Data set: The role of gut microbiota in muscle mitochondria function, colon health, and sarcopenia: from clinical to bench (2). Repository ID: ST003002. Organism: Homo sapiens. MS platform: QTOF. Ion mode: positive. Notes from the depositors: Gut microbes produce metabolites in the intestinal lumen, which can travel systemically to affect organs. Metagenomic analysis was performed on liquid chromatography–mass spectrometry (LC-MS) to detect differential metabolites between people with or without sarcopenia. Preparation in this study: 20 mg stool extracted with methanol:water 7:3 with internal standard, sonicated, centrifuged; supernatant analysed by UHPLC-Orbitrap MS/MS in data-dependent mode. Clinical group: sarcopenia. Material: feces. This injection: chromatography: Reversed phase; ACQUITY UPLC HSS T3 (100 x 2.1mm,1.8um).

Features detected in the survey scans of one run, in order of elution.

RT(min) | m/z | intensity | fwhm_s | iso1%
7.35 | 453.167 | 1.3e3 | 3 | -
7.35 | 460.269 | 6.4e2 | 2 | -
7.35 | 281.138 | 4.0e2 | 2 | -
7.35 | 270.279 | 3.5e2 | 4 | -
7.35 | 187.064 | 3.3e2 | 16 | -
7.36 | 534.261 | 8.3e2 | 23 | -
7.37 | 333.203 | 1.2e3 | 71 | -
7.38 | 107.070 | 3.1e2 | 6 | -
7.39 | 107.967 | 5.7e2 | 83 | -
7.40 | 307.189 | 3.6e2 | 13 | -
7.41 | 327.008 | 3.5e2 | 4 | -
7.42 | 229.141 | 3.4e2 | 15 | -
7.42 | 439.331 | 4.6e2 | 2 | -
7.42 | 347.182 | 2.9e2 | 3 | -
7.43 | 329.005 | 4.7e2 | 5 | -
7.43 | 240.987 | 4.1e2 | 115 | -
7.43 | 353.230 | 3.5e2 | 8 | -
7.44 | 585.270 | 6.4e2 | 3 | -
7.46 | 591.316 | 3.7e2 | 2 | -
7.47 | 475.302 | 3.4e2 | 2 | -
7.47 | 95.086 | 3.5e2 | 7 | -
7.47 | 81.070 | 3.5e2 | 7 | -
7.48 | 369.224 | 5.2e2 | 58 | -
7.48 | 286.238 | 3.8e2 | 38 | -
7.49 | 581.238 | 1.2e3 | 4 | 55
7.51 | 269.211 | 1.3e3 | 12 | -
7.52 | 453.346 | 4.2e2 | 2 | -
7.52 | 319.225 | 3.2e2 | 7 | -
7.52 | 337.234 | 5.8e2 | 4 | -
7.52 | 364.269 | 3.9e2 | 10 | -
7.53 | 251.200 | 6.4e2 | 18 | -
7.53 | 517.349 | 4.9e2 | 8 | -
7.53 | 297.242 | 3.6e2 | 12 | -
7.57 | 768.536 | 1.0e3 | 2 | -
7.57 | 407.302 | 4.3e2 | 3 | -
7.57 | 416.214 | 3.1e2 | 2 | -
7.58 | 421.317 | 1.1e3 | 3 | -
7.58 | 474.227 | 6.1e2 | 3 | -
7.58 | 371.326 | 4.5e2 | 4 | -
7.60 | 99.980 | 2.9e2 | 10 | -
7.64 | 426.261 | 5.1e2 | 2 | -
7.65 | 408.310 | 5.7e2 | 2 | -
7.65 | 498.243 | 5.5e2 | 2 | -
7.65 | 819.512 | 5.3e2 | 2 | -
7.65 | 690.564 | 5.2e2 | 3 | -
7.66 | 429.239 | 9.9e2 | 3 | -
7.67 | 281.247 | 7.9e2 | 6 | -
7.67 | 297.242 | 5.3e2 | 5 | -
7.67 | 314.269 | 3.7e2 | 5 | -
7.68 | 321.240 | 4.2e2 | 6 | -
7.71 | 515.274 | 2.9e2 | 3 | -
7.72 | 77.039 | 4.3e2 | 3 | -
7.72 | 867.369 | 1.1e3 | 3 | 49
7.72 | 397.200 | 6.9e2 | 4 | -
7.72 | 104.062 | 3.9e2 | 4 | -
7.72 | 79.054 | 3.0e2 | 2 | -
7.73 | 107.086 | 1.1e3 | 4 | -
7.73 | 295.117 | 8.3e2 | 4 | -
7.73 | 147.065 | 3.6e2 | 2 | -
7.73 | 129.055 | 3.5e2 | 2 | -
7.75 | 446.253 | 1.0e3 | 6 | 32
7.76 | 473.264 | 1.1e3 | 6 | 37
7.80 | 300.290 | 1.1e3 | 12 | -
7.81 | 716.507 | 9.9e2 | 6 | 51
7.81 | 269.211 | 9.7e2 | 17 | -
7.81 | 284.295 | 6.1e2 | 4 | -
7.81 | 353.316 | 4.2e2 | 2 | -
7.82 | 207.158 | 3.0e2 | 5 | -
7.83 | 536.273 | 8.3e2 | 10 | -
7.83 | 251.200 | 6.4e2 | 28 | -
7.85 | 291.193 | 1.0e3 | 20 | -
7.85 | 337.234 | 9.1e2 | 10 | -
7.86 | 261.101 | 3.1e2 | 6 | -
7.86 | 321.240 | 8.3e2 | 30 | -
7.87 | 351.214 | 7.9e2 | 29 | -
7.87 | 346.258 | 4.4e2 | 26 | -
7.88 | 262.981 | 8.3e2 | 82 | -
7.88 | 81.070 | 3.2e2 | 5 | -
7.91 | 534.261 | 4.9e2 | 17 | -
7.91 | 335.258 | 9.8e2 | 3 | -
7.91 | 375.250 | 8.9e2 | 3 | -
7.93 | 80.948 | 4.1e2 | 32 | -
7.93 | 186.119 | 3.6e2 | 6 | -
7.96 | 119.085 | 1.2e3 | 4 | -
7.96 | 851.395 | 1.1e3 | 2 | 59
7.96 | 460.269 | 3.3e2 | 2 | -
7.96 | 107.070 | 3.0e2 | 6 | -
7.96 | 309.204 | 5.4e2 | 30 | -
7.96 | 82.999 | 2.7e2 | 4 | -
7.96 | 207.158 | 2.7e2 | 4 | -
7.97 | 335.219 | 8.1e2 | 25 | -
7.98 | 89.060 | 3.7e2 | 26 | -
7.99 | 462.258 | 8.2e2 | 4 | -
7.99 | 367.331 | 3.4e2 | 4 | -
8.01 | 307.189 | 3.4e2 | 5 | -
8.02 | 95.085 | 2.7e2 | 4 | -
8.04 | 228.196 | 3.0e2 | 5 | -
8.05 | 339.250 | 2.4e2 | 3 | -
8.06 | 347.221 | 5.1e2 | 5 | -
8.06 | 261.101 | 3.1e2 | 5 | -
8.07 | 186.119 | 2.7e2 | 8 | -
8.08 | 453.167 | 7.6e2 | 4 | -
8.08 | 158.964 | 2.7e2 | 4 | -
8.09 | 104.993 | 1.1e3 | 67 | -
8.10 | 298.246 | 3.2e2 | 11 | -
8.11 | 457.291 | 6.0e2 | 3 | -
8.11 | 409.342 | 5.5e2 | 3 | -
8.11 | 349.198 | 6.0e2 | 9 | -
8.11 | 328.321 | 4.1e2 | 5 | -
8.12 | 517.350 | 7.4e2 | 6 | -
8.12 | 277.180 | 6.5e2 | 3 | -
8.12 | 459.346 | 3.8e2 | 3 | -
8.12 | 81.070 | 3.1e2 | 4 | -
8.13 | 311.221 | 5.4e2 | 33 | -
8.14 | 295.227 | 7.2e2 | 26 | -
8.14 | 591.316 | 2.7e2 | 2 | -
8.15 | 316.322 | 7.5e2 | 4 | -
8.15 | 339.250 | 5.2e2 | 4 | -
8.15 | 332.279 | 4.3e2 | 25 | -
8.15 | 299.257 | 3.3e2 | 2 | -
8.15 | 307.190 | 3.2e2 | 3 | -
8.19 | 438.197 | 2.7e2 | 3 | -
8.19 | 570.456 | 2.5e2 | 4 | -
8.21 | 207.158 | 3.1e2 | 3 | -
8.21 | 320.228 | 3.1e2 | 5 | -
8.23 | 229.141 | 3.5e2 | 28 | -
8.24 | 158.997 | 3.7e2 | 6 | -
8.26 | 418.389 | 9.1e2 | 5 | -
8.27 | 313.163 | 3.6e2 | 2 | -
8.29 | 410.326 | 8.6e2 | 4 | -
8.29 | 339.268 | 5.2e2 | 3 | -
8.30 | 473.239 | 9.6e2 | 3 | -
8.30 | 375.289 | 5.9e2 | 3 | -
8.30 | 929.479 | 5.2e2 | 2 | 71
8.30 | 489.214 | 4.9e2 | 2 | -
8.30 | 491.265 | 3.3e2 | 2 | -
8.31 | 516.233 | 6.4e2 | 3 | -
8.33 | 805.556 | 1.0e3 | 2 | 54
8.33 | 286.310 | 7.8e2 | 13 | -
8.34 | 373.273 | 5.7e2 | 2 | -
8.34 | 537.302 | 3.9e2 | 2 | -
8.34 | 830.640 | 3.4e2 | 2 | -
8.35 | 429.239 | 7.5e2 | 3 | -
8.35 | 339.250 | 5.8e2 | 2 | -
8.36 | 476.305 | 1.2e3 | 3 | 48
8.36 | 897.674 | 1.1e3 | 2 | -
8.36 | 898.680 | 1.0e3 | 2 | 48
8.36 | 334.142 | 4.1e2 | 2 | -
8.37 | 269.211 | 3.5e2 | 4 | -
8.37 | 81.070 | 2.7e2 | 6 | -
8.37 | 315.273 | 2.5e2 | 2 | -
8.38 | 346.258 | 4.2e2 | 18 | -
8.38 | 591.316 | 3.3e2 | 3 | -
8.39 | 332.280 | 5.0e2 | 38 | -
8.39 | 482.315 | 2.8e2 | 2 | -
8.40 | 251.200 | 5.0e2 | 16 | -
8.41 | 124.024 | 8.9e2 | 56 | -
8.41 | 515.333 | 3.6e2 | 6 | -
8.41 | 261.101 | 2.9e2 | 3 | -
8.42 | 298.246 | 4.2e2 | 18 | -
8.43 | 289.141 | 4.3e2 | 2 | -
8.44 | 335.219 | 5.6e2 | 62 | -
8.44 | 240.988 | 3.2e2 | 6 | -
8.44 | 95.085 | 2.8e2 | 6 | -
8.44 | 269.211 | 2.7e2 | 2 | -
8.45 | 328.190 | 9.0e2 | 3 | -
8.45 | 385.343 | 4.0e2 | 4 | -
8.46 | 517.348 | 4.5e2 | 13 | -
8.46 | 89.060 | 3.4e2 | 14 | -
8.47 | 207.159 | 3.3e2 | 9 | -
8.48 | 424.281 | 6.1e2 | 4 | -
8.49 | 454.292 | 7.0e2 | 4 | -
8.50 | 392.254 | 7.0e2 | 3 | -
8.50 | 314.269 | 1.1e3 | 54 | -
8.51 | 228.196 | 2.7e2 | 5 | -
8.51 | 349.199 | 2.4e2 | 4 | -
8.52 | 437.193 | 1.1e3 | 3 | -
8.52 | 415.211 | 1.1e3 | 4 | -
8.52 | 400.378 | 4.1e2 | 3 | -
8.52 | 309.204 | 4.1e2 | 19 | -
8.55 | 570.915 | 2.6e2 | 3 | -
8.55 | 158.997 | 3.8e2 | 3 | -
8.57 | 312.325 | 3.9e2 | 4 | -
8.58 | 338.238 | 2.6e2 | 4 | -
8.59 | 228.129 | 7.2e2 | 82 | -
8.60 | 262.981 | 7.0e2 | 39 | -
8.60 | 338.967 | 4.9e2 | 16 | -
8.63 | 321.240 | 7.7e2 | 28 | -
8.63 | 291.193 | 4.1e2 | 33 | -
8.63 | 694.138 | 2.8e2 | 2 | -
8.64 | 337.235 | 1.1e3 | 52 | -
8.64 | 157.974 | 5.9e2 | 68 | -
8.65 | 445.331 | 3.8e2 | 2 | -
8.65 | 207.159 | 2.8e2 | 4 | -
8.65 | 351.214 | 5.2e2 | 43 | -
8.65 | 357.355 | 3.4e2 | 6 | -
8.66 | 570.916 | 2.8e2 | 4 | -
8.68 | 399.358 | 5.3e2 | 2 | -
8.68 | 515.333 | 2.9e2 | 12 | -
8.70 | 300.326 | 4.7e2 | 6 | -
8.70 | 498.255 | 4.3e2 | 3 | -
8.70 | 338.238 | 2.6e2 | 3 | -
8.71 | 441.335 | 2.9e2 | 6 | -
8.73 | 400.341 | 3.4e2 | 5 | -
8.74 | 280.235 | 2.6e2 | 5 | -
8.76 | 338.967 | 3.7e2 | 11 | -
8.77 | 501.354 | 4.6e2 | 18 | -
8.77 | 459.346 | 3.0e2 | 6 | -
8.77 | 158.997 | 2.4e2 | 5 | -
8.78 | 518.320 | 5.7e2 | 4 | -
8.78 | 411.358 | 4.1e2 | 3 | -
8.80 | 517.349 | 5.3e2 | 12 | -
8.80 | 600.416 | 4.5e2 | 27 | -
8.81 | 298.246 | 3.4e2 | 11 | -
8.81 | 89.059 | 2.8e2 | 4 | -
8.82 | 207.158 | 2.6e2 | 4 | -
8.83 | 81.070 | 3.3e2 | 7 | -
8.85 | 371.258 | 1.2e3 | 3 | -
8.85 | 571.279 | 5.5e2 | 3 | -
8.85 | 359.198 | 3.5e2 | 2 | -
8.85 | 332.331 | 6.2e2 | 7 | -
8.88 | 415.320 | 4.5e2 | 3 | -
8.89 | 163.133 | 6.5e2 | 85 | -
8.89 | 158.997 | 2.7e2 | 6 | -
8.90 | 298.246 | 3.1e2 | 10 | -
8.93 | 515.334 | 8.4e2 | 3 | -
8.94 | 457.331 | 4.1e2 | 3 | -
8.94 | 570.456 | 2.4e2 | 6 | -
8.98 | 186.119 | 3.7e2 | 7 | -
8.98 | 502.290 | 3.6e2 | 3 | -
8.99 | 480.308 | 8.2e2 | 5 | -
8.99 | 158.964 | 3.5e2 | 20 | -
9.00 | 597.294 | 9.5e2 | 4 | 46
9.01 | 349.273 | 4.0e2 | 7 | -
9.01 | 535.269 | 3.1e2 | 3 | -
9.02 | 526.431 | 2.7e2 | 17 | -
9.03 | 460.279 | 6.5e2 | 4 | -
9.03 | 207.159 | 3.2e2 | 15 | -
9.04 | 336.325 | 4.0e2 | 9 | -
9.04 | 517.349 | 3.1e2 | 4 | -
9.05 | 457.277 | 4.4e2 | 19 | -
9.05 | 601.254 | 3.6e2 | 2 | -
9.06 | 452.321 | 5.1e2 | 20 | -
9.06 | 280.235 | 2.9e2 | 8 | -
9.07 | 427.356 | 3.5e2 | 2 | -
9.09 | 618.426 | 3.9e2 | 2 | -
9.09 | 364.187 | 6.9e2 | 2 | -
9.10 | 429.260 | 5.3e2 | 4 | -
9.10 | 480.307 | 3.1e2 | 3 | -
9.11 | 486.191 | 1.0e3 | 3 | -
9.14 | 600.414 | 2.4e2 | 5 | -
9.14 | 89.060 | 3.8e2 | 4 | -
9.16 | 373.274 | 6.8e2 | 3 | -
9.19 | 328.247 | 3.0e2 | 3 | -
9.20 | 415.319 | 6.8e2 | 3 | -
9.20 | 229.141 | 4.7e2 | 80 | -
9.20 | 570.915 | 3.0e2 | 9 | -
9.23 | 293.211 | 3.9e2 | 10 | -
9.23 | 298.246 | 2.5e2 | 4 | -
9.24 | 402.394 | 5.1e2 | 6 | -
9.24 | 526.430 | 3.5e2 | 28 | -
9.24 | 186.119 | 2.9e2 | 4 | -
9.25 | 374.362 | 2.7e2 | 3 | -
9.27 | 461.362 | 1.2e3 | 4 | 32
9.27 | 165.091 | 8.0e2 | 5 | -
9.27 | 81.070 | 2.4e2 | 4 | -
9.28 | 517.338 | 3.6e2 | 2 | -
9.29 | 322.273 | 2.8e2 | 2 | -
9.30 | 356.222 | 1.0e3 | 3 | -
9.30 | 573.295 | 8.6e2 | 3 | -
9.31 | 89.060 | 3.5e2 | 4 | -
9.32 | 464.313 | 4.5e2 | 3 | -
9.32 | 262.981 | 3.2e2 | 17 | -
9.33 | 409.198 | 4.0e2 | 2 | -
9.34 | 529.889 | 6.1e2 | 140 | -
9.34 | 570.457 | 3.0e2 | 2 | -
9.35 | 532.337 | 8.6e2 | 5 | -
9.35 | 453.318 | 5.7e2 | 3 | -
9.36 | 570.915 | 3.3e2 | 13 | -
9.38 | 485.323 | 3.2e2 | 3 | -
9.39 | 395.276 | 3.6e2 | 4 | -
9.39 | 207.159 | 3.2e2 | 21 | -
9.39 | 618.427 | 4.2e2 | 2 | -
9.40 | 623.310 | 4.2e2 | 3 | -
9.43 | 366.204 | 1.2e3 | 3 | 35
9.43 | 452.321 | 3.4e2 | 6 | -
9.43 | 411.321 | 7.1e2 | 5 | -
9.43 | 619.278 | 5.1e2 | 2 | -
9.45 | 289.252 | 5.1e2 | 2 | -
9.45 | 307.263 | 4.5e2 | 3 | -
9.46 | 398.326 | 4.6e2 | 3 | -
9.47 | 223.169 | 6.2e2 | 6 | -
9.51 | 444.354 | 3.9e2 | 6 | -
9.51 | 186.119 | 3.0e2 | 4 | -
9.52 | 395.277 | 6.3e2 | 3 | -
9.52 | 165.090 | 2.7e2 | 3 | -
9.53 | 295.227 | 3.1e2 | 3 | -
9.54 | 499.339 | 7.0e2 | 5 | -
9.54 | 142.977 | 2.8e2 | 2 | -
9.55 | 441.335 | 5.8e2 | 8 | -
9.55 | 479.373 | 4.0e2 | 3 | -
9.55 | 351.214 | 3.4e2 | 14 | -
9.56 | 279.158 | 7.4e2 | 5 | -
9.57 | 149.023 | 9.8e2 | 5 | -
9.57 | 80.948 | 5.0e2 | 112 | -
9.57 | 335.219 | 3.9e2 | 15 | -
9.57 | 339.320 | 3.4e2 | 6 | -
9.58 | 301.141 | 9.7e2 | 5 | -
9.58 | 441.261 | 9.6e2 | 3 | -
9.60 | 333.203 | 3.5e2 | 13 | -
9.62 | 499.375 | 3.5e2 | 2 | -
9.62 | 207.159 | 3.2e2 | 8 | -
9.62 | 186.118 | 3.0e2 | 7 | -
9.63 | 349.273 | 5.3e2 | 13 | -
9.64 | 104.993 | 1.1e3 | 80 | -
9.65 | 107.967 | 7.8e2 | 81 | -
9.66 | 252.232 | 7.2e2 | 2 | -
9.70 | 444.355 | 3.2e2 | 7 | -
9.71 | 281.247 | 3.4e2 | 6 | -
9.71 | 293.211 | 2.6e2 | 7 | -
9.72 | 371.258 | 9.6e2 | 3 | -
9.73 | 517.348 | 9.4e2 | 6 | 30
9.73 | 505.349 | 4.0e2 | 3 | -
9.73 | 499.338 | 3.5e2 | 4 | -
9.73 | 531.365 | 3.9e2 | 3 | -
9.73 | 295.227 | 3.3e2 | 26 | -
9.74 | 599.463 | 2.6e2 | 3 | -
9.75 | 264.268 | 7.2e2 | 3 | -
9.75 | 562.382 | 6.5e2 | 3 | -
9.75 | 342.299 | 6.1e2 | 3 | -
9.75 | 306.279 | 3.3e2 | 2 | -
9.76 | 557.379 | 3.1e2 | 2 | -
9.77 | 429.319 | 8.4e2 | 3 | -
9.77 | 503.333 | 4.5e2 | 4 | -
9.80 | 619.276 | 8.1e2 | 4 | -
9.80 | 467.240 | 3.4e2 | 2 | -
9.80 | 89.060 | 2.6e2 | 4 | -
9.81 | 186.118 | 3.3e2 | 2 | -
9.82 | 335.219 | 2.9e2 | 15 | -
9.83 | 475.341 | 5.2e2 | 6 | -
9.83 | 457.329 | 3.4e2 | 4 | -
9.83 | 499.338 | 3.6e2 | 8 | -
9.84 | 435.271 | 6.7e2 | 3 | -
9.84 | 430.318 | 5.6e2 | 2 | -
9.84 | 427.244 | 4.1e2 | 4 | -
9.84 | 487.340 | 3.5e2 | 2 | -
9.85 | 459.346 | 6.8e2 | 19 | -
9.85 | 645.502 | 4.2e2 | 2 | -
9.85 | 405.263 | 2.9e2 | 3 | -
9.88 | 623.310 | 7.0e2 | 4 | -
9.88 | 645.293 | 4.8e2 | 2 | -
9.91 | 570.915 | 3.2e2 | 10 | -
9.93 | 229.141 | 4.1e2 | 50 | -
9.94 | 590.308 | 9.6e2 | 3 | 47
9.95 | 614.482 | 2.4e2 | 5 | -
9.96 | 305.245 | 6.0e2 | 40 | -
9.96 | 732.544 | 2.6e2 | 4 | -
9.97 | 597.295 | 6.5e2 | 4 | -
9.97 | 385.346 | 5.8e2 | 58 | -
9.98 | 427.245 | 1.1e3 | 3 | -
9.98 | 390.275 | 4.4e2 | 2 | -
9.98 | 89.059 | 3.0e2 | 8 | -
9.99 | 688.518 | 5.7e2 | 7 | -
9.99 | 524.370 | 4.2e2 | 6 | -
9.99 | 444.355 | 2.4e2 | 3 | -
10.02 | 644.493 | 8.7e2 | 7 | 38
10.04 | 336.301 | 4.2e2 | 7 | -
10.05 | 392.220 | 4.3e2 | 2 | -
10.08 | 363.287 | 4.7e2 | 2 | -
10.08 | 776.571 | 3.5e2 | 3 | -
10.09 | 299.257 | 8.9e2 | 3 | -
10.09 | 561.397 | 5.7e2 | 6 | -
10.10 | 281.247 | 8.4e2 | 5 | -
10.11 | 344.316 | 4.5e2 | 3 | -
10.11 | 732.544 | 3.7e2 | 3 | -
10.12 | 382.238 | 9.6e2 | 3 | -
10.12 | 702.498 | 6.0e2 | 3 | -
10.12 | 406.234 | 6.0e2 | 2 | -
10.12 | 557.444 | 5.9e2 | 7 | -
10.12 | 623.310 | 8.4e2 | 3 | -
10.12 | 517.369 | 8.3e2 | 6 | -
10.13 | 658.473 | 8.4e2 | 3 | -
10.14 | 473.344 | 1.2e3 | 7 | 27
10.14 | 688.520 | 4.4e2 | 4 | -
10.16 | 614.446 | 8.2e2 | 4 | 32
10.16 | 485.323 | 7.4e2 | 10 | -
10.16 | 195.122 | 3.7e2 | 8 | -
10.17 | 341.266 | 4.0e2 | 7 | -
10.17 | 570.418 | 3.2e2 | 2 | -
10.17 | 408.376 | 3.3e2 | 2 | -
10.18 | 89.060 | 3.9e2 | 9 | -
10.19 | 423.361 | 9.0e2 | 3 | -
10.19 | 445.331 | 8.4e2 | 8 | -
10.19 | 385.292 | 8.2e2 | 8 | -
10.19 | 239.148 | 4.6e2 | 5 | -
10.19 | 151.096 | 4.4e2 | 7 | -
10.19 | 207.159 | 3.6e2 | 31 | -
10.19 | 570.915 | 2.7e2 | 6 | -
10.20 | 380.336 | 1.1e3 | 7 | -
10.20 | 425.366 | 6.5e2 | 5 | -
